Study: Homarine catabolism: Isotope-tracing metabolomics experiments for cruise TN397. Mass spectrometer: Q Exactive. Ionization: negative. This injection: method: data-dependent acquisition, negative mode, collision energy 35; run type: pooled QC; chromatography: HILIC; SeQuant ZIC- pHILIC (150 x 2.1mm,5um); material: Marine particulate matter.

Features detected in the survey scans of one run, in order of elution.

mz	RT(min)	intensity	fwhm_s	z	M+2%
61.001	6.31	2.2e5	6	-	-
122.035	6.32	2.1e5	3	1	-
61.017	6.36	5.7e5	6	-	-
61.115	6.36	1.6e5	2	-	-
61.017	6.36	5.2e5	4	1	-
122.035	6.38	2.0e5	6	-	-
61.000	6.40	2.3e5	6	-	-
69.008	6.41	1.3e5	7	-	-
126.986	6.42	6.1e5	2	-	-
76.987	6.44	1.5e5	3	-	-
106.980	6.44	2.5e5	6	-	-
61.017	6.45	4.2e5	2	-	-
79.956	6.45	3.5e5	6	-	-
125.990	6.45	1.4e5	7	-	-
61.001	6.46	3.0e5	5	-	-
369.061	6.46	1.7e5	15	-	-
98.966	6.46	1.2e5	38	-	-
122.035	6.47	1.9e5	2	-	-
159.029	6.47	1.2e5	11	-	-
81.045	6.48	4.0e5	14	-	-
121.051	6.48	3.8e5	13	-	-
130.040	6.48	3.3e5	5	-	-
107.024	6.48	1.9e5	21	-	-
134.071	6.48	1.4e5	4	-	-
61.001	6.48	1.5e5	2	-	-
76.987	6.49	1.2e5	1	-	-
61.017	6.52	2.4e5	1	-	-
243.062	6.52	1.7e5	17	-	-
61.016	6.53	2.8e5	3	-	-
76.987	6.53	1.4e5	3	-	-
121.051	6.54	3.0e5	4	-	-
130.086	6.54	1.7e5	7	-	-
122.035	6.56	1.9e5	7	-	-
90.009	6.57	1.9e5	3	-	-
61.115	6.57	1.5e5	3	-	-
87.044	6.59	3.6e5	26	-	-
111.019	6.59	3.2e5	23	-	-
129.038	6.59	2.6e5	18	-	-
114.935	6.62	1.5e5	20	-	-
92.024	6.64	5.5e5	24	-	-
125.994	6.64	1.1e5	2	-	-
61.001	6.64	1.9e5	3	-	-
74.993	6.65	9.3e4	15	-	-
61.017	6.65	3.7e5	1	-	-
61.001	6.68	2.4e5	10	-	-
76.987	6.72	1.6e5	1	-	-
122.035	6.73	2.9e5	2	-	-
135.067	6.73	2.3e5	1	-	-
112.051	6.73	1.6e5	1	-	-
84.019	6.73	1.3e5	2	-	-
179.057	6.73	9.2e4	1	-	-
122.035	6.77	1.4e5	1	-	-
139.016	6.77	2.7e5	21	-	-
61.017	6.78	3.9e5	2	-	-
130.086	6.79	6.2e5	19	1	-
61.017	6.79	4.8e5	2	-	-
87.044	6.79	3.1e5	32	-	-
169.097	6.80	1.6e5	87	-	-
122.035	6.81	1.8e5	3	-	-
74.993	6.83	1.1e5	8	-	-
98.966	6.86	1.1e5	5	-	-
148.043	6.88	9.1e4	21	-	-
122.035	6.89	1.6e5	3	-	-
135.030	6.91	2.7e5	19	1	-
82.040	6.92	6.0e5	4	-	-
122.035	6.92	1.8e5	2	-	-
76.987	6.93	1.8e5	1	-	-
74.993	6.94	1.3e5	8	-	-
98.966	6.96	1.1e5	2	-	-
139.016	6.98	1.3e5	8	-	-
122.035	6.98	1.4e5	1	-	-
61.017	6.99	3.8e5	5	-	-
98.966	6.99	1.0e5	2	-	-
81.045	7.00	2.9e5	5	-	-
114.935	7.00	1.5e5	13	-	-
76.987	7.00	1.1e5	3	-	-
298.957	7.01	9.9e4	16	-	-
61.001	7.02	2.6e5	5	-	-
106.980	7.02	1.2e5	12	-	-
122.035	7.02	1.7e5	2	-	-
61.115	7.03	1.3e5	8	-	-
124.051	7.05	5.5e5	2	-	-
123.055	7.05	5.4e5	2	-	-
133.051	7.05	5.2e5	4	1	26
147.067	7.05	4.4e5	2	-	-
108.056	7.05	4.2e5	2	-	-
148.051	7.05	4.1e5	4	-	-
130.040	7.05	4.1e5	2	1	-
150.066	7.05	3.5e5	3	-	-
159.067	7.05	3.4e5	3	-	-
171.067	7.05	3.2e5	3	-	-
157.051	7.05	2.7e5	4	-	-
112.051	7.05	2.5e5	1	-	-
110.071	7.05	2.3e5	2	-	-
95.060	7.05	2.3e5	1	-	-
107.024	7.05	2.2e5	4	-	-
146.071	7.05	2.2e5	4	-	-
162.066	7.05	2.2e5	2	-	-
138.066	7.05	2.1e5	3	-	-
144.056	7.05	1.8e5	4	-	-
121.040	7.05	1.7e5	2	-	-
173.083	7.05	1.5e5	4	-	-
161.082	7.05	1.3e5	2	-	-
133.040	7.05	1.2e5	2	-	-
119.060	7.05	1.2e5	2	-	-
189.078	7.05	1.2e5	4	-	-
94.029	7.05	1.2e5	4	-	-
122.071	7.05	1.0e5	1	-	-
145.051	7.06	6.2e5	4	-	-
66.008	7.06	4.0e5	4	-	-
134.035	7.06	4.0e5	4	-	-
163.062	7.06	3.9e5	4	-	-
122.035	7.06	2.7e5	3	-	-
108.019	7.06	2.4e5	4	-	-
175.062	7.06	1.9e5	4	-	-
134.071	7.06	1.8e5	4	-	-
149.046	7.06	1.4e5	4	-	-
186.078	7.06	1.3e5	5	-	-
172.062	7.06	1.2e5	4	-	-
119.024	7.06	1.1e5	4	-	-
131.035	7.06	3.7e5	4	-	-
90.009	7.06	2.6e5	3	-	-
61.115	7.06	1.6e5	3	-	-
125.994	7.08	1.6e5	30	-	-
135.067	7.10	3.1e5	4	-	-
82.953	7.10	1.9e5	4	-	-
84.019	7.10	1.8e5	4	-	-
179.057	7.10	1.8e5	2	-	-
163.098	7.10	1.8e5	2	-	-
177.078	7.10	1.8e5	4	-	-
94.040	7.10	1.6e5	1	-	-
74.993	7.10	1.4e5	10	-	-
160.062	7.10	1.4e5	1	-	-
112.040	7.10	1.3e5	1	-	-
125.035	7.10	1.2e5	5	-	-
202.073	7.10	1.1e5	1	-	-
162.078	7.10	1.0e5	2	-	-
109.051	7.10	1.0e5	1	-	-
127.050	7.10	9.6e4	4	-	-
190.073	7.10	9.5e4	2	-	-
200.094	7.10	9.4e4	4	-	-
80.916	7.10	3.5e5	3	-	-
80.964	7.12	2.9e5	9	-	-
98.966	7.12	1.1e5	3	-	-
172.957	7.12	1.3e5	42	-	-
162.041	7.13	1.7e5	26	-	-
61.017	7.15	4.5e5	2	-	-
121.051	7.15	4.0e5	1	-	-
61.017	7.15	3.3e5	2	-	-
135.067	7.15	1.1e5	4	-	-
175.062	7.15	1.0e5	5	-	-
61.001	7.18	1.3e5	2	-	-
98.966	7.19	1.2e5	4	-	-
61.115	7.19	1.7e5	3	-	-
61.017	7.22	5.7e5	1	-	-
114.935	7.22	1.5e5	26	-	-
96.976	7.22	3.7e5	67	-	-
88.987	7.23	1.1e5	69	-	-
122.035	7.24	1.2e5	2	-	-
96.976	7.26	3.3e5	1	-	-
61.017	7.27	4.5e5	3	1	-
254.882	7.29	2.1e5	8	-	-
61.017	7.30	5.9e5	4	-	-
61.000	7.30	2.6e5	5	-	-
76.987	7.30	1.3e5	2	-	-
98.966	7.32	1.2e5	1	-	-
252.884	7.32	2.0e5	8	-	-
61.115	7.32	2.1e5	3	-	-
76.987	7.36	1.0e5	1	-	-
135.055	7.36	9.6e4	2	-	-
116.024	7.36	9.2e4	4	-	-
120.056	7.36	5.3e5	2	1	10
81.045	7.36	5.0e5	3	-	-
66.008	7.36	4.9e5	2	-	-
68.013	7.36	4.7e5	2	-	-
134.035	7.36	4.1e5	2	-	-
124.990	7.36	4.1e5	4	-	-
105.045	7.36	3.7e5	2	-	-
148.051	7.36	3.5e5	2	-	-
124.051	7.36	3.1e5	3	-	-
130.040	7.36	3.0e5	2	-	-
95.024	7.36	2.9e5	2	-	-
171.067	7.36	2.6e5	2	-	-
157.051	7.36	2.5e5	2	-	-
97.040	7.36	2.5e5	2	-	-
108.019	7.36	2.5e5	2	-	-
111.055	7.36	2.4e5	4	-	-
150.066	7.36	2.3e5	2	-	-
159.067	7.36	2.2e5	2	-	-
138.066	7.36	2.1e5	2	-	-
175.062	7.36	2.0e5	2	-	-
135.067	7.36	1.9e5	2	-	-
134.071	7.36	1.6e5	2	-	-
98.024	7.36	1.5e5	11	-	-
99.019	7.36	1.4e5	11	-	-
146.071	7.36	1.4e5	2	-	-
111.019	7.36	1.4e5	28	-	-
177.077	7.36	1.3e5	2	-	-
65.997	7.36	1.3e5	3	-	-
67.029	7.36	1.3e5	2	-	-
